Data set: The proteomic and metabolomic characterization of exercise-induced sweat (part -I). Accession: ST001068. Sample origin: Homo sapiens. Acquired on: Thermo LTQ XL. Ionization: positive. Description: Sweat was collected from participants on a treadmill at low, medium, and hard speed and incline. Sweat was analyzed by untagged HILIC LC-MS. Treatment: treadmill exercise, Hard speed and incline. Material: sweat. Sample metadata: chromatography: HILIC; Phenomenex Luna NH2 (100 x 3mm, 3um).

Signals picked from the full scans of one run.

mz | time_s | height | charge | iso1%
90.055 | 538 | 3.0e5 | - | -
87.091 | 540 | 1.6e5 | - | -
75.100 | 542 | 1.3e5 | - | -
90.091 | 542 | 1.5e5 | - | -
139.119 | 543 | 1.6e5 | - | -
116.070 | 543 | 1.6e5 | - | -
186.870 | 545 | 1.9e5 | - | -
116.070 | 547 | 1.6e5 | - | -
186.878 | 548 | 2.2e5 | - | -
87.091 | 549 | 2.2e5 | - | -
139.119 | 549 | 1.7e5 | - | -
86.096 | 552 | 1.8e5 | - | -
75.100 | 552 | 1.6e5 | - | -
186.875 | 552 | 2.1e5 | - | -
87.091 | 556 | 1.5e5 | - | -
75.100 | 558 | 1.7e5 | - | -
87.091 | 562 | 2.1e5 | - | -
86.096 | 562 | 1.8e5 | - | -
186.876 | 563 | 2.0e5 | - | -
116.070 | 563 | 1.6e5 | - | -
186.879 | 568 | 2.0e5 | - | -
87.091 | 569 | 2.0e5 | - | -
186.877 | 571 | 2.2e5 | - | -
116.070 | 571 | 1.5e5 | - | -
75.100 | 573 | 1.7e5 | - | -
186.878 | 574 | 2.4e5 | - | -
87.091 | 575 | 1.9e5 | - | -
116.070 | 578 | 1.8e5 | - | -
87.091 | 580 | 1.8e5 | - | -
186.892 | 584 | 1.9e5 | - | -
87.091 | 584 | 2.0e5 | - | -
124.086 | 584 | 1.3e5 | - | -
75.100 | 586 | 1.4e5 | - | -
186.867 | 586 | 2.2e5 | - | -
116.070 | 587 | 1.5e5 | - | -
116.070 | 594 | 1.6e5 | - | -
75.100 | 594 | 1.9e5 | - | -
73.076 | 594 | 1.3e5 | - | -
75.099 | 596 | 1.9e5 | - | -
87.091 | 597 | 3.2e5 | - | -
186.877 | 597 | 2.3e5 | - | -
116.070 | 603 | 1.8e5 | - | -
186.870 | 604 | 2.0e5 | - | -
195.122 | 605 | 2.5e5 | - | -
186.881 | 605 | 2.5e5 | - | -
87.092 | 605 | 1.7e5 | - | -
100.112 | 605 | 8.0e5 | - | -
87.092 | 607 | 1.6e5 | - | -
87.091 | 610 | 1.8e5 | - | -
75.100 | 611 | 1.8e5 | - | -
73.076 | 611 | 1.4e5 | - | -
116.070 | 612 | 1.9e5 | - | -
87.091 | 614 | 1.6e5 | - | -
75.099 | 615 | 1.7e5 | - | -
87.092 | 616 | 1.9e5 | - | -
186.876 | 617 | 2.0e5 | - | -
75.100 | 619 | 1.3e5 | - | -
87.091 | 620 | 1.5e5 | - | -
186.865 | 621 | 1.7e5 | - | -
116.070 | 624 | 1.7e5 | - | -
75.100 | 626 | 1.7e5 | - | -
195.122 | 626 | 1.7e5 | - | -
186.873 | 627 | 2.0e5 | - | -
116.070 | 630 | 2.8e5 | - | -
186.863 | 630 | 2.7e5 | - | -
195.122 | 630 | 1.7e5 | - | -
76.039 | 631 | 1.4e5 | - | -
186.862 | 633 | 1.9e5 | - | -
186.871 | 634 | 1.9e5 | - | -
116.070 | 634 | 5.0e5 | - | -
195.122 | 635 | 1.9e5 | - | -
167.013 | 635 | 1.4e5 | - | -
86.096 | 637 | 1.6e5 | - | -
76.039 | 638 | 2.1e5 | - | -
186.871 | 638 | 2.0e5 | - | -
186.878 | 640 | 1.9e5 | - | -
255.944 | 642 | 5.9e5 | - | -
167.013 | 642 | 7.2e6 | 1 | 6
125.986 | 642 | 2.7e6 | - | -
213.018 | 642 | 4.5e5 | - | -
186.863 | 642 | 2.7e5 | - | -
195.121 | 643 | 1.7e5 | - | -
185.023 | 644 | 2.3e5 | - | -
90.526 | 644 | 1.6e5 | - | -
84.959 | 644 | 2.4e5 | - | -
171.991 | 645 | 2.8e5 | - | -
132.102 | 645 | 1.8e6 | - | -
118.086 | 645 | 6.5e5 | - | -
76.039 | 645 | 3.6e5 | - | -
90.055 | 645 | 1.5e6 | - | -
116.070 | 645 | 1.1e6 | - | -
166.086 | 646 | 2.8e5 | - | -
102.033 | 647 | 2.3e5 | - | -
102.033 | 649 | 2.3e5 | - | -
84.959 | 649 | 1.6e5 | - | -
90.525 | 650 | 2.1e5 | - | -
186.879 | 651 | 2.7e5 | - | -
186.882 | 656 | 2.2e5 | - | -
186.881 | 658 | 2.5e5 | - | -
186.862 | 658 | 2.0e5 | - | -
195.123 | 659 | 1.8e5 | - | -
74.060 | 660 | 1.7e5 | - | -
86.096 | 661 | 1.4e5 | - | -
186.870 | 662 | 2.3e5 | - | -
76.039 | 662 | 1.8e5 | - | -
61.039 | 668 | 1.6e5 | - | -
74.060 | 668 | 1.5e5 | - | -
83.060 | 669 | 1.6e5 | - | -
186.901 | 672 | 1.9e5 | - | -
186.877 | 674 | 2.9e5 | - | -
83.060 | 675 | 1.5e5 | - | -
74.060 | 676 | 1.9e5 | - | -
102.127 | 676 | 1.5e5 | - | -
186.863 | 677 | 2.3e5 | - | -
86.096 | 677 | 1.7e5 | - | -
115.086 | 677 | 2.1e5 | - | -
186.884 | 679 | 2.0e5 | - | -
102.127 | 680 | 2.3e5 | - | -
61.039 | 680 | 2.7e5 | - | -
86.096 | 681 | 2.3e5 | - | -
102.127 | 682 | 2.3e5 | - | -
166.086 | 684 | 2.8e5 | - | -
94.061 | 686 | 1.4e5 | - | -
166.086 | 686 | 2.0e5 | - | -
74.060 | 688 | 2.0e5 | - | -
186.871 | 689 | 2.5e5 | - | -
73.076 | 690 | 1.5e5 | - | -
115.086 | 691 | 2.6e5 | - | -
61.039 | 691 | 3.6e5 | - | -
166.086 | 692 | 1.5e5 | - | -
86.096 | 693 | 2.5e5 | - | -
125.986 | 693 | 2.3e5 | - | -
94.062 | 693 | 2.0e5 | - | -
74.060 | 695 | 2.4e5 | - | -
102.127 | 695 | 2.2e5 | - | -
74.060 | 698 | 1.6e5 | - | -
60.057 | 699 | 5.2e5 | - | -
74.060 | 702 | 1.8e5 | - | -
118.086 | 702 | 1.2e6 | - | -
124.100 | 702 | 5.0e5 | - | -
86.096 | 702 | 3.6e5 | - | -
186.879 | 702 | 3.3e5 | - | -
139.119 | 703 | 9.6e5 | - | -
72.080 | 703 | 1.6e5 | - | -
120.065 | 703 | 1.3e5 | - | -
132.102 | 704 | 1.9e6 | - | -
94.062 | 704 | 4.3e5 | - | -
70.065 | 704 | 1.9e5 | - | -
72.081 | 704 | 1.8e5 | - | -
150.058 | 704 | 1.7e5 | - | -
122.084 | 705 | 4.5e5 | - | -
102.127 | 705 | 4.3e5 | - | -
90.055 | 705 | 3.2e6 | - | -
76.039 | 705 | 8.1e5 | - | -
91.052 | 705 | 2.4e5 | - | -
186.880 | 706 | 2.1e5 | - | -
93.065 | 707 | 1.9e5 | - | -
102.128 | 709 | 4.4e5 | - | -
120.065 | 709 | 1.6e5 | - | -
83.060 | 710 | 1.8e5 | - | -
186.884 | 711 | 2.7e5 | - | -
102.128 | 713 | 2.5e5 | - | -
94.062 | 715 | 3.1e5 | - | -
186.871 | 715 | 2.6e5 | - | -
120.065 | 716 | 1.7e5 | - | -
166.086 | 716 | 4.1e5 | - | -
70.065 | 716 | 2.2e5 | - | -
79.990 | 717 | 6.1e5 | - | -
116.070 | 718 | 1.4e6 | - | -
120.065 | 722 | 2.0e5 | - | -
122.084 | 724 | 2.7e5 | - | -
139.119 | 728 | 2.2e5 | - | -
105.042 | 728 | 4.5e5 | - | -
86.096 | 728 | 1.9e5 | - | -
139.119 | 730 | 2.2e5 | - | -
102.127 | 732 | 8.3e5 | - | -
186.889 | 732 | 2.3e5 | - | -
195.122 | 734 | 1.6e5 | - | -
139.119 | 735 | 2.1e5 | - | -
195.122 | 736 | 1.4e5 | - | -
74.096 | 736 | 4.6e6 | - | -
86.096 | 738 | 1.9e5 | - | -
72.080 | 739 | 1.9e5 | - | -
70.065 | 739 | 1.9e5 | - | -
74.060 | 739 | 3.4e5 | - | -
186.885 | 740 | 1.9e5 | - | -
186.851 | 741 | 1.5e5 | - | -
139.119 | 741 | 1.8e5 | - | -
122.084 | 743 | 1.8e5 | - | -
70.065 | 743 | 2.4e5 | - | -
87.091 | 744 | 1.7e5 | - | -
76.039 | 745 | 2.2e5 | - | -
195.123 | 745 | 2.1e5 | - | -
86.096 | 746 | 1.5e5 | - | -
76.039 | 749 | 1.7e5 | - | -
186.884 | 749 | 2.1e5 | - | -
186.863 | 751 | 2.0e5 | - | -
75.100 | 752 | 1.4e5 | - | -
186.881 | 752 | 2.3e5 | - | -
70.065 | 752 | 1.7e5 | - | -
72.081 | 752 | 1.6e5 | - | -
102.127 | 753 | 1.4e5 | - | -
76.039 | 755 | 1.7e5 | - | -
70.065 | 756 | 2.2e5 | - | -
195.123 | 758 | 2.3e5 | - | -
87.091 | 758 | 1.5e5 | - | -
75.100 | 758 | 2.0e5 | - | -
122.084 | 761 | 1.4e5 | - | -
86.096 | 761 | 1.3e5 | - | -
87.091 | 762 | 1.7e5 | - | -
70.065 | 764 | 2.1e5 | - | -
195.122 | 765 | 2.2e5 | - | -
75.100 | 765 | 1.7e5 | - | -
86.097 | 766 | 1.6e5 | - | -
90.092 | 767 | 1.4e5 | - | -
186.863 | 767 | 1.8e5 | - | -
86.096 | 769 | 1.8e5 | - | -
75.099 | 769 | 1.4e5 | - | -
102.127 | 770 | 1.6e5 | - | -
79.990 | 771 | 1.7e5 | - | -
70.065 | 771 | 1.6e5 | - | -
86.096 | 772 | 1.5e5 | - | -
87.091 | 773 | 1.6e5 | - | -
186.864 | 775 | 1.5e5 | - | -
195.122 | 775 | 1.8e5 | - | -
186.882 | 775 | 2.2e5 | - | -
79.990 | 776 | 1.5e5 | - | -
124.087 | 777 | 1.4e5 | - | -
195.123 | 777 | 1.7e5 | - | -
86.096 | 777 | 1.5e5 | - | -
75.100 | 778 | 1.5e5 | - | -
186.856 | 780 | 1.4e5 | - | -
105.042 | 780 | 1.4e5 | - | -
195.123 | 781 | 1.7e5 | - | -
186.873 | 782 | 1.9e5 | - | -
87.091 | 782 | 1.6e5 | - | -
86.096 | 784 | 1.5e5 | - | -
195.123 | 785 | 1.9e5 | - | -
124.086 | 785 | 1.7e5 | - | -
86.096 | 786 | 1.6e5 | - | -
124.086 | 788 | 1.5e5 | - | -
72.081 | 788 | 1.3e5 | - | -
86.096 | 789 | 1.4e5 | - | -
195.122 | 790 | 2.1e5 | - | -
75.100 | 790 | 2.0e5 | - | -
124.086 | 791 | 1.6e5 | - | -
87.092 | 793 | 1.6e5 | - | -
102.127 | 796 | 1.4e5 | - | -
79.990 | 796 | 1.7e5 | - | -
105.042 | 797 | 1.3e5 | - | -
195.122 | 798 | 2.4e5 | - | -
75.100 | 799 | 1.8e5 | - | -
79.990 | 799 | 1.4e5 | - | -
186.879 | 802 | 1.7e5 | - | -
124.086 | 803 | 1.8e5 | - | -
75.100 | 804 | 1.3e5 | - | -
79.990 | 805 | 1.7e5 | - | -
70.065 | 806 | 1.5e5 | - | -
186.882 | 809 | 1.5e5 | - | -
87.091 | 810 | 1.7e5 | - | -
102.127 | 811 | 1.6e5 | - | -
86.096 | 811 | 1.5e5 | - | -
186.871 | 814 | 1.6e5 | - | -
73.076 | 816 | 1.3e5 | - | -
70.065 | 817 | 1.4e5 | - | -
124.087 | 824 | 1.9e5 | - | -
79.990 | 827 | 2.4e5 | - | -
75.100 | 827 | 1.3e5 | - | -
195.123 | 827 | 1.3e5 | - | -
83.060 | 829 | 1.4e5 | - | -
105.042 | 829 | 1.7e5 | - | -
75.100 | 830 | 1.3e5 | - | -
186.863 | 830 | 1.4e5 | - | -
195.123 | 835 | 1.6e5 | - | -
75.100 | 837 | 1.5e5 | - | -
186.875 | 838 | 1.5e5 | - | -
86.096 | 839 | 1.4e5 | - | -
195.123 | 840 | 1.3e5 | - | -
186.865 | 841 | 1.7e5 | - | -
105.042 | 847 | 1.6e5 | - | -
195.122 | 849 | 1.7e5 | - | -
116.070 | 850 | 1.5e5 | - | -
186.869 | 851 | 1.4e5 | - | -
186.886 | 851 | 1.3e5 | - | -
116.070 | 856 | 1.6e5 | - | -
124.087 | 858 | 1.9e5 | - | -
195.123 | 858 | 1.4e5 | - | -
86.096 | 863 | 1.5e5 | - | -
75.100 | 865 | 1.4e5 | - | -
186.868 | 865 | 1.7e5 | - | -
116.070 | 866 | 1.8e5 | - | -
186.877 | 872 | 1.6e5 | - | -
86.096 | 875 | 1.3e5 | - | -
74.060 | 884 | 1.5e5 | - | -
186.869 | 884 | 1.3e5 | - | -
186.884 | 887 | 1.5e5 | - | -
124.087 | 892 | 1.7e5 | - | -
186.876 | 898 | 1.6e5 | - | -
74.060 | 898 | 1.4e5 | - | -
86.096 | 899 | 1.3e5 | - | -
116.070 | 901 | 1.5e5 | - | -
186.879 | 901 | 1.6e5 | - | -
186.865 | 902 | 1.4e5 | - | -
186.875 | 904 | 1.4e5 | - | -
217.104 | 904 | 1.3e5 | - | -
83.060 | 904 | 1.4e5 | - | -
86.096 | 906 | 1.5e5 | - | -
186.872 | 912 | 1.5e5 | - | -
116.070 | 912 | 1.5e5 | - | -
74.060 | 912 | 1.5e5 | - | -
86.096 | 917 | 1.6e5 | - | -
116.070 | 918 | 1.5e5 | - | -
116.070 | 921 | 1.5e5 | - | -
186.870 | 927 | 1.4e5 | - | -
74.060 | 928 | 1.4e5 | - | -
74.060 | 930 | 1.5e5 | - | -
186.867 | 930 | 1.3e5 | - | -
186.861 | 934 | 1.5e5 | - | -
186.882 | 939 | 1.5e5 | - | -
186.871 | 943 | 1.4e5 | - | -
86.096 | 948 | 1.6e5 | - | -
83.060 | 949 | 1.3e5 | - | -
186.872 | 949 | 1.5e5 | - | -
116.070 | 953 | 1.5e5 | - | -
116.070 | 958 | 1.7e5 | - | -
116.070 | 963 | 1.7e5 | - | -
86.096 | 966 | 1.4e5 | - | -
186.867 | 967 | 1.5e5 | - | -
124.087 | 974 | 1.5e5 | - | -
86.096 | 980 | 1.5e5 | - | -
116.070 | 980 | 1.3e5 | - | -
186.865 | 992 | 1.3e5 | - | -
124.087 | 992 | 1.4e5 | - | -
186.874 | 994 | 1.3e5 | - | -
116.070 | 995 | 1.6e5 | - | -
70.065 | 997 | 1.3e5 | - | -
116.070 | 999 | 1.5e5 | - | -
186.887 | 1001 | 1.4e5 | - | -
186.870 | 1004 | 1.4e5 | - | -
186.876 | 1006 | 1.5e5 | - | -
124.087 | 1009 | 1.4e5 | - | -
116.070 | 1014 | 1.5e5 | - | -
124.087 | 1016 | 1.3e5 | - | -
186.877 | 1020 | 1.5e5 | - | -
116.070 | 1027 | 1.6e5 | - | -
124.087 | 1031 | 1.3e5 | - | -
116.070 | 1035 | 1.7e5 | - | -
186.880 | 1035 | 1.5e5 | - | -
70.065 | 1043 | 1.3e5 | - | -
124.086 | 1046 | 1.3e5 | - | -
116.070 | 1050 | 1.8e5 | - | -
74.060 | 1061 | 1.4e5 | - | -
90.055 | 1062 | 1.7e5 | - | -
186.880 | 1063 | 1.3e5 | - | -
90.055 | 1066 | 1.5e5 | - | -
116.070 | 1074 | 1.3e5 | - | -
90.055 | 1076 | 1.3e5 | - | -
124.087 | 1081 | 1.3e5 | - | -
116.070 | 1082 | 1.3e5 | - | -
90.055 | 1086 | 1.3e5 | - | -
124.087 | 1093 | 1.3e5 | - | -
116.070 | 1102 | 1.3e5 | - | -
90.055 | 1104 | 1.5e5 | - | -
116.070 | 1107 | 1.3e5 | - | -
186.879 | 1108 | 1.5e5 | - | -
186.880 | 1114 | 1.4e5 | - | -
90.055 | 1116 | 1.5e5 | - | -
116.070 | 1119 | 1.4e5 | - | -
124.087 | 1122 | 1.4e5 | - | -
186.874 | 1125 | 1.4e5 | - | -
124.087 | 1130 | 1.4e5 | - | -
90.055 | 1133 | 1.4e5 | - | -
116.070 | 1134 | 1.3e5 | - | -
116.070 | 1137 | 1.3e5 | - | -
86.096 | 1140 | 1.3e5 | - | -
90.055 | 1140 | 1.4e5 | - | -
186.867 | 1144 | 1.7e5 | - | -
74.060 | 1147 | 1.3e5 | - | -
87.092 | 1154 | 1.3e5 | - | -
186.866 | 1156 | 1.5e5 | - | -
116.070 | 1160 | 1.3e5 | - | -
186.879 | 1162 | 1.3e5 | - | -
74.060 | 1164 | 1.3e5 | - | -
116.070 | 1164 | 1.3e5 | - | -
124.086 | 1166 | 1.4e5 | - | -
186.874 | 1168 | 1.7e5 | - | -
186.874 | 1177 | 1.6e5 | - | -
116.070 | 1181 | 1.3e5 | - | -
186.877 | 1193 | 1.4e5 | - | -
124.087 | 1197 | 1.4e5 | - | -
90.055 | 1203 | 1.3e5 | - | -
116.070 | 1204 | 1.4e5 | - | -
74.060 | 1207 | 1.4e5 | - | -
186.872 | 1214 | 1.7e5 | - | -
87.091 | 1215 | 1.4e5 | - | -
90.055 | 1218 | 1.5e5 | - | -
124.087 | 1219 | 1.3e5 | - | -
186.872 | 1219 | 1.4e5 | - | -
186.884 | 1222 | 1.6e5 | - | -
186.874 | 1224 | 1.4e5 | - | -
116.070 | 1224 | 1.5e5 | - | -
186.874 | 1226 | 1.4e5 | - | -
74.060 | 1227 | 1.4e5 | - | -
186.881 | 1234 | 1.5e5 | - | -
186.872 | 1244 | 1.6e5 | - | -
124.087 | 1246 | 1.3e5 | - | -
116.070 | 1253 | 1.3e5 | - | -
116.070 | 1270 | 1.4e5 | - | -
124.086 | 1270 | 1.4e5 | - | -
116.070 | 1272 | 1.6e5 | - | -
186.876 | 1273 | 1.5e5 | - | -
90.055 | 1283 | 1.4e5 | - | -
116.070 | 1284 | 1.3e5 | - | -
74.060 | 1287 | 1.3e5 | - | -
